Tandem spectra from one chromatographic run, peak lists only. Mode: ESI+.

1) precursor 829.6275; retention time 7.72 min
#mass,I(rel)
115.1105,25
118.0941,12
160.1375,12
173.1253,11
173.1524,100
174.1576,35
205.0074,12
231.1941,38
233.1746,14
233.2142,20
235.8381,13
297.1132,11
332.9315,12
339.1058,14
347.2783,13
368.2706,10
405.3307,13
407.3385,10
523.3958,12
557.0045,17
568.3733,13
608.3138,11
645.0541,11
667.4454,11
684.4716,13
826.3314,14
826.4995,12
827.5045,15

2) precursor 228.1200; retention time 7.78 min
#mass,I(rel)
109.0923,13
111.1133,9
201.9730,11
206.0126,10
228.1197,100

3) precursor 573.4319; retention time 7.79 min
#mass,I(rel)
82.9431,5
101.0923,8
117.0907,6
133.0857,6
137.0061,5
165.0972,6
177.1136,6
195.1407,7
199.0532,5
217.1275,5
228.1224,10
247.1026,4
257.1741,5
263.1877,7
266.7726,5
283.1784,5
283.8838,6
315.7806,5
331.0203,4
364.0757,5
371.1312,5
488.7461,4
493.4066,14
517.8312,5
536.3204,4
537.1333,5
570.4091,6
573.4322,100

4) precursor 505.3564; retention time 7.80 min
#mass,I(rel)
80.9456,39
81.0314,46
83.0857,26
99.0802,94
117.0933,58
157.1186,33
170.0780,36
175.1298,100
177.1173,30
215.1651,82
228.1203,32
255.1571,40
271.1535,29
273.2005,45
298.0656,29
307.2053,30
331.2453,34
332.2585,38
338.9541,27
368.9434,26
371.2347,35
381.7519,26
402.9634,33
403.2627,26
447.2844,32
469.3217,40
475.2380,33
503.3396,44

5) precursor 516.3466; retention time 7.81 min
#mass,I(rel)
98.9160,6
102.1004,8
157.1246,7
178.9326,4
191.1278,9
215.1611,10
228.1035,7
228.1987,8
233.1624,6
234.0298,8
254.9320,6
262.1221,4
264.1933,13
295.2218,7
322.0174,6
397.3582,4
425.2760,4
433.2274,4
435.2083,7
443.2950,5
471.2791,3
473.7649,3
513.3191,5
513.9288,5
514.3406,8
516.3422,100

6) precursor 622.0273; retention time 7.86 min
#mass,I(rel)
99.0807,39
101.0926,11
117.0880,27
127.1515,11
185.1904,11
203.1802,10
233.1833,11
235.1549,12
239.1814,14
263.1911,18
270.0662,11
289.9367,13
289.9539,12
290.9321,10
291.2095,13
331.9525,13
334.9264,13
477.9835,21
539.9999,12
561.3883,13
590.3983,11
619.4182,54
619.9016,27
619.9300,25
620.3633,14
620.4115,17
620.4445,14
622.0324,100

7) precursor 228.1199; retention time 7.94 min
#mass,I(rel)
142.9351,6
182.9557,12
209.1841,16
228.1168,100

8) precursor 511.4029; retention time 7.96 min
#mass,I(rel)
91.1070,11
101.0569,17
101.0980,37
175.1090,18
193.1177,33
228.1179,12
229.2169,23
235.9591,21
251.1589,16
252.2066,14
256.8159,11
261.2190,100
262.2206,53
283.1762,16
301.2520,20
302.2728,18
309.2923,14
310.3125,23
317.2088,16
319.2646,14
320.2790,15
327.1907,15
373.2289,17
386.1110,14
438.8534,10
495.3333,16
502.3232,13
511.4086,41

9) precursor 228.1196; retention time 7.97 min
#mass,I(rel)
169.0385,2
200.9781,11
228.1160,100

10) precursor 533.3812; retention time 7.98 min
#mass,I(rel)
80.0286,3
81.0303,10
99.0792,3
101.0944,3
157.1269,14
175.1339,7
206.1429,4
215.1637,3
228.1247,3
235.1582,3
241.1177,3
317.2011,4
323.2242,3
332.2365,3
353.2212,2
354.2452,2
357.1569,3
387.2223,3
421.1716,3
450.2193,3
483.2699,3
488.3104,3
498.4758,3
527.3527,4
530.4108,35
531.4064,14
531.8782,3
533.3810,100

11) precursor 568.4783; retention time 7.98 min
#mass,I(rel)
89.0559,10
133.0869,16
177.1059,11
192.1292,12
205.1353,12
210.0774,11
257.2567,16
278.9464,14
283.2572,12
291.0882,11
291.8962,17
327.2045,10
357.3324,10
360.7895,10
375.2708,9
399.8378,11
406.9289,12
442.6720,7
473.3068,7
507.4140,13
551.4540,86
552.4679,43
553.4476,15
561.3622,12
565.6417,13
566.3897,10
566.6581,18
568.4833,100

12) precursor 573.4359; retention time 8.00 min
#mass,I(rel)
145.1223,8
182.1255,12
192.1302,7
229.2177,7
233.1774,13
245.2264,6
248.0326,7
258.8217,9
287.2744,9
302.2669,10
311.1900,8
343.7664,12
345.2289,9
369.8007,9
379.1280,8
399.3039,7
411.2992,7
452.3169,7
453.3178,6
455.2443,6
474.7025,6
494.8406,9
570.3194,9
570.8616,9
571.3353,19
571.5055,6
571.6579,9
573.4333,100

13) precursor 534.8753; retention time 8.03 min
#mass,I(rel)
99.0780,100
101.0601,33
101.0873,53
117.0874,42
129.0923,35
157.1219,68
158.1223,37
173.1171,34
177.1148,31
229.2026,46
233.1786,35
235.1665,46
273.2042,29
282.2453,26
285.0137,35
351.2620,27
358.3259,26
359.7665,32
371.2401,41
429.2739,77
430.2968,30
431.2860,33
446.2802,30
488.3163,30
488.8252,29
495.3291,31
532.3618,26
532.6758,39

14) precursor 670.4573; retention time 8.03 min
#mass,I(rel)
101.0984,13
157.1040,10
184.9039,7
191.1300,9
228.0142,6
228.1280,13
255.1566,7
256.8257,6
263.1815,6
273.1819,10
309.2730,8
338.2224,8
371.0973,8
391.3006,6
447.2937,7
466.3252,12
506.0844,6
514.9602,9
515.3405,8
532.2797,8
557.3941,6
597.4151,11
659.9945,6
667.4730,8
668.0766,8
668.4311,11
668.5013,6
670.4520,100

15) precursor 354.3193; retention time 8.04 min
#mass,I(rel)
77.0036,10
83.0888,5
89.0398,4
99.0635,9
100.0619,14
101.0414,6
111.1143,5
125.1337,7
127.0847,5
131.0705,4
131.1332,4
147.0821,8
175.1266,4
198.8633,4
251.2703,4
283.2511,4
295.2860,6
296.2776,2
297.2804,4
313.2944,12
314.2885,9
331.3031,75
332.2993,20
349.2992,4
349.3287,6
350.3177,7
352.3197,4
354.3179,100

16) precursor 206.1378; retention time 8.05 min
#mass,I(rel)
102.0523,10
126.0866,13
150.8887,4
170.1116,22
188.1226,24
189.1250,12
206.1357,100

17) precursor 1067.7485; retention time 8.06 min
#mass,I(rel)
351.0022,9
357.2168,19
362.7628,9
397.3242,7
460.1212,12
530.3018,7
541.3089,12
586.7251,7
604.2166,10
609.2297,9
670.4251,9
674.2562,7
679.4572,10
737.5273,7
844.4648,8
862.4928,8
898.5951,8
942.9846,14
950.6825,14
1001.6788,10
1026.8594,8
1030.7452,11
1045.9320,13
1063.6688,13
1064.6440,15
1065.4031,11
1066.1495,9
1067.7360,100

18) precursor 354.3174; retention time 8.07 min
#mass,I(rel)
75.9395,2
98.9829,2
99.0606,8
100.0611,2
111.1177,4
113.0774,2
115.0757,3
118.0735,3
132.0928,2
145.1061,2
158.1018,2
210.1746,2
211.1804,2
215.0914,2
215.1844,3
257.1816,2
293.1727,2
295.2802,3
311.1430,2
312.2632,2
313.2945,11
314.2869,3
331.2998,48
332.3066,13
333.3045,6
336.3419,2
349.3124,3
354.3181,100

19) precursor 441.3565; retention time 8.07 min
#mass,I(rel)
159.1378,13
161.9836,15
169.9997,27
177.1612,19
187.1464,19
191.1810,14
197.1213,22
201.1631,12
217.1892,13
229.1942,32
231.2049,27
247.2264,23
278.0510,20
278.1054,31
398.9799,16
400.8179,16
407.3626,13
424.3197,23
429.1599,7
441.3605,100

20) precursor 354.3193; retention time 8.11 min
#mass,I(rel)
95.0111,2
99.0629,6
101.0409,2
102.0452,2
111.0652,2
117.0720,2
117.0942,2
121.0665,3
125.0680,3
127.0916,2
129.0807,3
131.0867,4
140.1507,2
147.0826,6
230.1340,2
239.8651,2
261.1177,2
301.2465,2
313.2886,24
314.2941,3
331.3039,60
332.2536,2
332.3072,11
333.3070,5
336.3052,2
337.3047,2
349.3050,5
354.3170,100

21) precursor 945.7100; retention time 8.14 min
#mass,I(rel)
101.0962,41
115.0726,35
115.1111,100
117.0910,42
161.1174,30
173.1535,45
175.1389,18
217.1706,20
231.1941,68
253.0870,18
289.2163,20
347.2743,35
349.2629,42
365.2835,19
435.2095,19
610.3792,16
663.4335,29
705.3925,17
761.5559,18
769.8860,18
788.5687,24
791.9554,30
813.1959,19
877.5676,19
908.7849,16
942.6166,22
943.6818,17
944.0012,44

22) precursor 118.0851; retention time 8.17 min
#mass,I(rel)
118.0854,100
118.5433,5
118.5707,3

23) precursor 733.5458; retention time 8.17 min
#mass,I(rel)
97.0989,5
117.1321,3
184.0138,5
228.1223,5
254.8157,4
285.8364,3
324.2377,5
337.2718,5
349.1594,5
362.2132,5
373.8412,5
385.2361,2
400.7022,3
410.2961,7
431.2531,9
511.0727,3
521.4605,2
526.9196,5
549.3614,4
591.0449,4
626.8358,4
664.4422,4
665.9484,3
699.4694,11
729.9892,7
731.4642,3
731.5258,9
733.5420,100

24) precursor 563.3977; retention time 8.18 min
#mass,I(rel)
76.0744,23
81.0305,37
82.0349,29
83.0958,24
99.0787,100
101.0988,23
115.0743,45
117.0891,21
157.1198,53
175.1247,22
177.1138,38
206.1402,54
215.1605,49
226.1269,48
233.1342,21
233.1749,41
286.2092,22
293.1914,33
315.1729,24
333.1723,23
365.2883,23
371.2278,26
429.2923,28
469.3028,30
487.3328,23
523.0281,26
552.2390,21
561.3859,32

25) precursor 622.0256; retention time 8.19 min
#mass,I(rel)
129.0926,12
134.0910,12
157.1301,14
173.0942,12
185.0616,9
200.9681,11
248.9153,10
252.9100,8
266.1650,15
309.9452,9
311.2536,10
315.2928,8
318.1426,7
361.2108,10
411.9868,9
415.9723,8
417.2361,9
437.9627,8
441.2990,12
469.3582,8
541.0104,10
552.8093,9
603.4206,9
619.4219,24
619.9087,12
620.4183,10
620.4582,10
622.0259,100

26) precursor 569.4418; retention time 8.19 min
#mass,I(rel)
99.0787,20
147.0706,23
157.1222,19
179.0992,15
215.1644,16
235.1635,33
261.2197,100
262.2285,28
300.0663,13
319.2622,20
323.8187,19
326.3024,23
347.1380,20
377.3184,19
380.2746,23
410.9843,19
427.3019,14
435.3404,15
443.3074,15
459.3298,18
479.3241,18
510.0695,17
521.8994,17
527.3472,18
539.8757,24
564.4030,16
567.6318,22
569.4426,39

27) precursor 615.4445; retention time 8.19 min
#mass,I(rel)
101.0683,15
198.8604,9
229.2121,3
232.9263,7
334.0656,7
336.0501,5
336.2574,11
359.2094,7
373.3060,8
389.2036,6
413.1905,8
431.2918,1
476.2807,5
484.3874,13
571.4077,5
573.8858,9
575.1843,4
575.8594,5
597.5586,4
612.9073,9
615.4422,100

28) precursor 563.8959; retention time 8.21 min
#mass,I(rel)
76.0726,28
99.0790,65
115.0740,84
117.0883,86
118.0973,65
157.1233,100
175.1346,43
206.1428,45
215.1598,60
216.1684,29
235.1631,97
264.1926,41
291.2187,41
292.2226,27
309.2238,26
331.2416,59
342.1884,29
353.2294,27
371.2326,29
386.9201,26
389.2982,25
464.7195,28
469.3140,31
487.3199,67
520.3171,27
523.3890,39
524.3953,41
561.4429,31

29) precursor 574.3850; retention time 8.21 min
#mass,I(rel)
99.0765,9
107.9634,8
115.0750,8
117.0785,10
184.8903,9
215.1197,6
215.1583,7
218.1025,5
233.1732,5
235.0557,8
263.1767,6
297.2310,8
327.1983,6
331.2451,5
437.2953,6
440.7490,8
455.3348,4
517.1032,9
527.8849,8
570.5759,4
571.4251,48
572.4033,8
572.4374,18
572.6096,7
574.3849,100

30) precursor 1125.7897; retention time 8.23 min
#mass,I(rel)
125.1290,9
171.1136,7
228.1165,13
291.0642,4
309.2226,4
541.2695,6
714.6404,8
744.4788,6
761.5539,5
800.8361,6
815.5228,3
843.8057,4
872.8171,3
912.0199,3
937.5781,8
987.7710,4
988.1656,6
988.3843,6
1040.3601,7
1076.4429,3
1083.7048,5
1083.7819,6
1084.7384,3
1120.8080,3
1121.8345,5
1123.7295,3
1123.7893,3
1125.7854,100

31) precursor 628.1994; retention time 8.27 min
#mass,I(rel)
113.0578,29
180.0258,13
223.0642,57
251.1574,13
262.2157,12
265.0162,13
273.2360,15
279.8350,12
281.0493,15
299.0569,16
309.2115,14
319.2569,34
355.0688,41
355.2525,12
356.0728,26
357.3942,12
371.1021,100
372.1010,44
373.0964,39
389.1111,16
395.2869,13
430.0804,14
446.1271,39
501.2690,16
522.4034,17
569.3390,20
625.4196,19
626.4174,25

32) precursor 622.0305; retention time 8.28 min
#mass,I(rel)
133.0815,25
164.9650,25
227.9300,24
228.1179,31
257.2555,28
269.9320,20
271.9368,24
292.9158,20
314.1246,31
329.9579,28
340.1778,23
349.9650,31
373.9608,21
380.2457,31
398.8131,27
415.7808,23
437.2764,23
457.9745,34
475.9994,19
478.7721,21
494.0056,33
516.2017,24
526.8935,24
540.0248,36
618.9130,46
619.4065,37
619.9248,100
620.4108,25

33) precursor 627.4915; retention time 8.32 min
#mass,I(rel)
113.0560,17
115.0825,17
117.0896,41
127.1485,11
135.0753,30
149.1079,15
170.0908,12
171.0992,15
228.1232,11
233.1829,13
241.0744,13
251.1639,17
252.1887,11
261.2208,100
261.3138,12
262.2240,17
292.2213,16
301.2482,18
319.2586,41
331.2310,22
371.0731,13
371.1034,25
378.3088,11
541.3402,12
568.3843,11
573.8578,14
625.4175,11
625.9025,12

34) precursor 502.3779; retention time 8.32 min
#mass,I(rel)
101.0942,35
115.1101,79
117.0895,100
117.1100,23
118.0926,28
162.9034,39
173.1496,88
175.1300,28
177.0461,4
231.1931,21
233.1712,35
235.9018,16
283.1242,22
292.9686,17
338.7852,24
349.2577,44
367.2592,19
407.2581,31
407.3676,28
426.9365,20
429.3230,20
462.1962,13
462.8898,18

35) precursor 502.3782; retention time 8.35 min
#mass,I(rel)
99.0790,33
116.1112,24
117.0906,100
118.0958,19
158.1147,22
173.1518,9
175.1273,39
233.1810,19
264.1986,36
280.1079,18
291.2143,32
295.8723,28
301.8875,7
347.1954,17
407.3051,15
409.2344,13
417.8301,14
418.7931,19
441.1020,25
447.1113,19
457.3186,16
476.8793,5
482.9940,22
483.3546,27
499.3878,24

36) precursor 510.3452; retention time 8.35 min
#mass,I(rel)
97.0983,25
115.1108,45
117.0897,67
173.1529,100
208.0993,20
239.1596,24
263.0063,14
273.2647,23
274.8694,27
309.0730,12
309.2815,20
384.6885,19
417.9641,20
429.2929,23
440.9355,15
508.3345,5
508.5920,9
510.3419,23

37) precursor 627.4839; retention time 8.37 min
#mass,I(rel)
115.0788,16
174.1165,20
176.1141,12
193.1175,39
193.1422,15
216.1665,15
235.1702,15
250.9795,25
261.2177,100
264.0868,16
267.0015,14
288.0352,17
290.1266,12
291.0931,12
297.2197,14
299.0638,12
301.2491,16
309.2018,18
319.2620,61
360.0179,13
370.3743,13
435.3391,16
453.3635,13
541.8602,17
624.9027,12
625.0937,15
625.2681,14
627.4892,46

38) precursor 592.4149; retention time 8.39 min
#mass,I(rel)
81.0365,23
99.0790,33
100.0747,22
117.0850,35
123.1145,27
157.1211,77
158.1238,29
178.1233,30
192.1347,29
192.1632,24
206.1417,46
215.1651,35
233.1752,100
235.1632,35
257.8985,26
264.1886,23
338.3552,40
371.2441,42
372.2463,29
387.2273,25
425.0099,34
429.2838,45
487.3198,21
527.3453,35
545.3609,28
590.0530,21
590.4358,25
590.9096,25

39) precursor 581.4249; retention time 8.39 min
#mass,I(rel)
87.0393,6
99.0774,11
117.0890,19
135.1011,6
157.1233,32
161.1182,8
175.1283,10
197.0627,6
228.1205,6
233.1709,22
234.1772,6
256.8160,6
291.1986,5
292.2207,5
299.3477,6
325.9460,6
349.2285,5
350.0989,7
389.2700,5
412.8585,6
483.3752,8
484.3533,7
522.3679,6
552.3620,7
577.6981,8
578.6577,100
579.5123,6
579.6636,34

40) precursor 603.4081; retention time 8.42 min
#mass,I(rel)
99.0792,5
173.1523,4
193.1210,5
215.1715,4
216.0950,4
235.1537,7
268.0876,4
284.2132,6
290.1653,4
293.1921,5
348.1849,5
354.4072,4
364.7426,4
367.3316,5
371.1299,4
402.8354,7
418.3325,4
445.9150,5
447.2876,6
508.4036,4
535.6567,4
561.3481,5
582.3863,5
582.8841,6
583.8744,7
601.4562,23
601.4937,12
603.4040,100

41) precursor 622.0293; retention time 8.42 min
#mass,I(rel)
186.9595,22
191.9601,13
205.1397,18
212.9174,14
225.9247,14
227.9267,9
228.1133,11
230.2180,21
234.0190,16
245.9284,21
249.1674,11
287.9401,13
357.1141,12
394.2989,11
395.9724,12
397.9805,11
398.2740,12
477.9839,8
497.3111,14
540.0099,20
549.2939,17
560.3840,10
604.5822,11
619.4073,26
619.4545,10
619.5749,14
620.4574,9
622.0230,100

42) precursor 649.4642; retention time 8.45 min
#mass,I(rel)
169.1930,10
224.0873,6
257.1193,7
263.1570,9
297.2871,10
345.1620,8
369.8326,5
400.7394,8
408.3279,8
413.2594,9
415.1380,8
482.7563,9
513.2430,9
519.7001,8
526.5209,8
549.3436,9
549.4021,5
550.6107,9
584.6705,7
588.5322,6
628.4236,8
642.6628,7
646.5118,6
647.3882,5
647.4492,31
647.5322,5
647.8336,7
649.4661,100

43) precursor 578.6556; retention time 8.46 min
#mass,I(rel)
101.0683,8
115.0744,6
117.0931,6
210.9089,5
215.1578,6
270.2348,4
297.9420,5
321.2759,4
326.3690,8
374.7246,6
390.2581,7
400.8604,7
413.2513,7
431.9730,2
432.0080,1
451.0128,7
488.4386,5
489.2958,5
495.2873,4
513.9459,5
518.4061,4
572.4189,5
575.9003,10
576.0680,7
576.4173,4
576.6301,12
576.8935,8
578.6604,100

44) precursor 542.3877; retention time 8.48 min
#mass,I(rel)
81.0303,19
101.0993,14
115.1122,40
117.0917,43
137.9955,11
173.1532,100
175.1308,31
176.1364,17
208.0901,12
213.1378,11
214.1501,29
231.1595,18
233.1459,12
243.1779,17
272.6996,14
275.1449,12
289.2305,15
289.2805,12
327.2132,12
330.2387,15
347.2850,14
348.0356,16
369.2605,12
371.2901,16
427.3134,16
429.2672,15
500.9318,12
540.5373,14

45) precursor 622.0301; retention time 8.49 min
#mass,I(rel)
140.0109,18
173.1276,10
175.1268,9
190.8938,10
227.9207,12
229.9295,10
248.9166,14
254.8144,11
256.9957,9
257.1857,8
298.3445,14
321.2437,9
332.9573,9
351.9330,14
352.2605,19
369.3016,10
391.2105,13
418.7147,12
429.9831,17
452.1956,9
453.8615,9
475.9945,9
481.1476,14
519.9963,14
521.3266,9
540.0233,16
619.4310,14
622.0262,100

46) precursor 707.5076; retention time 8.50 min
#mass,I(rel)
81.0370,1
101.0913,1
115.0748,1
116.0794,1
117.0894,2
155.0612,1
157.1307,1
159.1220,1
175.1307,2
271.1518,2
313.1954,2
329.2063,1
397.7271,1
415.2614,1
429.3155,1
431.2671,1
457.3077,1
487.3109,1
491.3856,1
579.0618,2
621.3878,3
674.6908,1
683.4097,1
699.3544,1
703.5499,1
704.5396,3
705.5159,4
707.5026,100

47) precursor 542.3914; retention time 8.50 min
#mass,I(rel)
115.1088,51
116.1182,17
117.0896,66
142.0014,15
173.1520,100
174.1677,29
185.1360,16
206.1451,12
214.1530,40
215.1609,18
225.0336,14
233.1732,21
272.1918,22
291.2138,20
313.1937,15
329.2326,15
347.2758,69
348.2751,16
369.2621,21
371.2430,24
387.2697,24
429.2810,26
445.3184,26
465.3596,13
484.3612,14
486.3506,14
487.3305,15
540.4122,12

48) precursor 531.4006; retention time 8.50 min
#mass,I(rel)
99.0772,13
115.0752,16
115.1104,45
117.0885,100
169.0806,9
173.1548,27
174.1184,6
174.1542,14
175.1306,43
175.1732,11
179.1339,8
215.1628,9
231.1864,10
233.1738,55
234.1747,6
248.0224,9
278.0852,6
291.2028,7
316.8960,5
349.2735,5
367.2738,15
371.0988,9
381.7456,7
408.3029,7
409.9246,8
420.2665,8
484.9586,6
507.9445,8

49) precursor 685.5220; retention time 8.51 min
#mass,I(rel)
101.0937,15
115.0744,17
117.0881,9
127.1492,9
183.2274,9
193.1213,29
233.1764,7
260.7173,8
261.2178,100
262.2216,12
275.2303,8
284.9611,10
285.0052,8
291.2167,8
304.2704,18
309.1512,7
319.2641,78
323.0443,13
369.7798,11
377.3110,19
380.2795,12
435.3410,10
440.2462,8
493.4129,8
553.8970,8
567.9780,9
620.4921,7
666.6095,8

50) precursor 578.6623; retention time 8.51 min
#mass,I(rel)
101.0686,2
201.1048,5
217.0827,4
217.1060,3
227.2001,5
258.8178,3
283.2586,3
299.3494,4
313.0098,5
316.8444,3
418.9909,3
429.7201,3
450.2694,3
469.0460,1
493.2728,5
521.3304,4
535.7112,4
539.0284,3
541.7084,2
545.2507,3
553.3945,5
556.5407,1
563.4166,5
575.9185,4
576.3176,4
576.6333,2
578.6592,100

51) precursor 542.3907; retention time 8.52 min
#mass,I(rel)
81.0312,12
115.1114,54
116.1113,9
117.0925,23
118.0942,10
173.1536,100
185.1282,14
189.1544,7
214.1577,11
214.1784,10
231.1953,32
232.2065,8
233.1695,7
234.1742,11
249.2043,12
258.2448,7
272.1890,16
311.2255,10
369.2634,16
424.0099,7
429.2924,16
430.2869,11
446.3241,7
485.3259,9
487.3354,20
524.4487,9
539.3636,7
539.4298,8

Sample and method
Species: Homo sapiens
Instrument: maXis
Study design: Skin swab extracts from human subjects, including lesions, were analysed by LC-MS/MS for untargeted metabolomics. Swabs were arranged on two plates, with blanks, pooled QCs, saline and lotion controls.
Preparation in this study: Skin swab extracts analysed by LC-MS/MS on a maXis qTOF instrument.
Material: skin swab extract
Dataset: skin swabs
Repository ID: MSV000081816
